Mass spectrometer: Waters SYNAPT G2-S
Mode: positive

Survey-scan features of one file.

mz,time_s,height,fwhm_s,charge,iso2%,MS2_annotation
381.115,132,6.2e3,41,-,-,
223.133,132,5.9e3,25,-,-,
105.070,132,5.6e3,24,-,-,
151.112,132,5.0e3,41,-,-,
429.173,132,4.6e3,33,-,-,
359.132,132,4.0e3,29,-,-,
205.122,132,3.9e3,29,-,-,
130.050,137,1.7e6,13,1,-,
248.092,137,3.1e5,34,-,-,C13H14NO4+
136.076,137,2.4e5,21,-,-,
129.066,137,2.2e5,13,-,-,
147.077,137,1.1e5,17,1,-,
102.055,137,2.6e4,16,-,-,
289.106,137,2.0e4,25,-,-,
101.071,137,1.9e4,29,-,-,
207.064,137,3.8e3,37,-,-,
301.118,141,2.1e5,21,-,-,C16H17N2O4+
118.066,141,2.1e5,17,-,-,
283.115,141,1.2e5,29,-,-,
202.047,141,9.7e4,24,-,-,
105.034,141,7.7e4,21,-,-,
340.175,141,5.7e4,17,-,-,
243.134,141,4.4e4,13,-,-,
279.133,141,3.4e4,36,-,-,
300.180,141,1.5e4,13,-,-,
218.081,141,1.4e4,21,-,-,
397.110,141,1.2e4,24,-,-,
123.044,141,1.2e4,17,-,-,
225.123,141,7.6e3,13,-,-,
467.188,141,7.3e3,29,-,-,
346.222,141,6.0e3,25,-,-,
177.055,146,6.3e4,12,-,-,
281.099,146,6.0e4,17,-,-,
130.066,146,5.4e4,22,-,-,
326.196,146,2.6e4,13,1,-,
342.191,146,2.6e4,17,1,-,
285.131,146,2.0e4,37,-,-,
183.102,146,9.7e3,22,-,-,
165.091,146,8.0e3,42,-,-,
162.056,146,7.4e3,12,-,-,
425.177,146,7.1e3,24,1,-,
137.096,146,6.1e3,17,-,-,
323.110,146,4.3e3,44,-,-,
346.132,146,3.8e3,58,-,-,
316.212,149,2.5e4,17,1,-,
350.087,149,1.5e4,20,-,-,
423.162,149,8.4e3,29,1,-,
335.158,149,7.1e3,17,-,-,
441.172,149,5.4e3,17,-,-,
207.138,149,4.3e3,20,-,-,
225.110,154,4.2e5,15,-,-,
302.196,154,1.2e5,15,1,-,
239.089,154,8.9e4,12,1,-,
411.162,154,5.3e4,15,-,-,
146.060,154,3.2e4,15,-,-,
149.096,154,2.6e4,15,-,-,
195.138,154,1.9e4,29,-,-,
285.087,154,1.3e4,24,-,-,
167.107,154,1.1e4,15,-,-,
235.131,154,1.0e4,15,-,-,
433.149,154,9.9e3,15,-,-,
367.136,154,9.3e3,25,-,-,
107.086,154,9.1e3,15,-,-,
269.136,154,7.3e3,20,-,-,
107.050,154,7.3e3,15,-,-,
347.086,154,7.2e3,15,-,-,
251.126,154,6.9e3,15,-,-,
121.102,154,6.4e3,36,-,-,
247.093,154,6.3e3,12,-,-,
131.086,154,5.8e3,34,-,-,
345.153,154,4.5e3,20,-,-,
133.065,154,3.9e3,20,-,-,
369.152,158,1.9e5,17,-,-,
130.050,158,4.1e4,17,-,-,
427.157,158,1.1e4,46,-,-,
193.121,158,1.0e4,17,-,-,
135.117,158,9.1e3,12,-,-,
254.101,158,8.3e3,12,-,-,
208.095,158,7.4e3,32,-,-,
153.128,158,6.7e3,20,-,-,
373.147,158,4.8e3,46,-,-,
328.212,161,7.4e4,15,1,-,
297.144,161,1.8e4,29,-,-,
260.185,161,1.6e4,15,-,-,
288.085,161,7.9e3,17,-,-,
241.105,161,7.4e3,15,-,-,
387.126,161,6.1e3,15,-,-,
119.086,161,4.8e3,37,-,-,
235.169,166,1.3e5,17,-,-,C15H23O2+
130.066,166,7.9e4,17,1,-,
451.193,166,4.2e4,17,1,-,
177.128,166,3.8e4,12,-,-,
330.227,166,2.6e4,17,-,-,
429.211,166,2.2e4,29,1,-,
411.201,166,2.2e4,13,-,-,
199.021,166,1.4e4,17,-,-,
386.217,166,1.1e4,34,-,-,
217.159,166,1.0e4,17,-,-,
237.074,166,9.8e3,20,-,-,
489.195,166,6.5e3,29,-,-,
